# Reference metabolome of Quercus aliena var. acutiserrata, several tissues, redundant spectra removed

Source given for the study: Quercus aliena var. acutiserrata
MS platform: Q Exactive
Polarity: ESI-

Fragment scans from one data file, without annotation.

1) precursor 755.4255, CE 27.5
strong (>30%): 209.118 309.207
medium (5-30%): 197.118 210.122 227.129 253.093 291.197
weak (<5%): 59.014 71.014 83.050 89.025 97.030 101.025 111.082 113.025 163.113 165.129 171.103 211.134 235.082 310.211

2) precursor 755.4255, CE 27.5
strong (>30%): 209.118 211.134 291.197
medium (5-30%): 61.988 171.103 210.122 227.129 253.093
weak (<5%): 59.014 71.014 83.050 101.025 125.097 163.113 165.129 185.119 197.118 212.138 235.083 292.200 309.207 527.286

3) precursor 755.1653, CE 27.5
strong (>30%): 61.988 151.004 271.025 300.028 301.035
medium (5-30%): 80.965 88.988 107.014 117.035 119.050 121.030 145.030 178.999 243.030 255.030 299.020 302.039 591.115 609.126 610.131 755.164
weak (<5%): 272.029

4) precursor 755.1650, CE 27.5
strong (>30%): 61.988 300.028 301.035
medium (5-30%): 107.014 145.030 151.004 178.999 255.030 271.024 299.020 609.126 755.165
weak (<5%): 59.014 80.965 88.988 117.035 119.050 121.030 243.030 302.039 415.187 591.113

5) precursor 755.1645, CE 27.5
strong (>30%): 61.988 151.004 271.025 300.027 301.035
medium (5-30%): 107.014 117.035 121.030 145.030 178.999 243.030 255.030 272.029 285.041 299.020 302.039 591.113 609.126 610.129 755.164
weak (<5%): 65.003 447.073

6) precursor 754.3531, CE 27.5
strong (>30%): 61.988

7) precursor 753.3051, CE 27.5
strong (>30%): 61.988 79.957
medium (5-30%): 80.965 94.981 116.929 225.007 735.291 753.302
weak (<5%): 71.014 122.976 148.992 152.986 164.986 206.997 341.055 425.149 509.169 736.294

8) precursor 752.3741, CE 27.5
strong (>30%): 61.988

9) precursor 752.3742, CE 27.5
strong (>30%): 61.988
weak (<5%): 209.118

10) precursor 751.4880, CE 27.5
strong (>30%): 209.118 227.129
medium (5-30%): 61.988 83.050 210.122 523.348
weak (<5%): 59.014 71.014 84.022 101.025 163.113 165.128 228.133 524.351

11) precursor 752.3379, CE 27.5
strong (>30%): 61.988

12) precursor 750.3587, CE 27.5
strong (>30%): 61.988
weak (<5%): 209.119 285.040
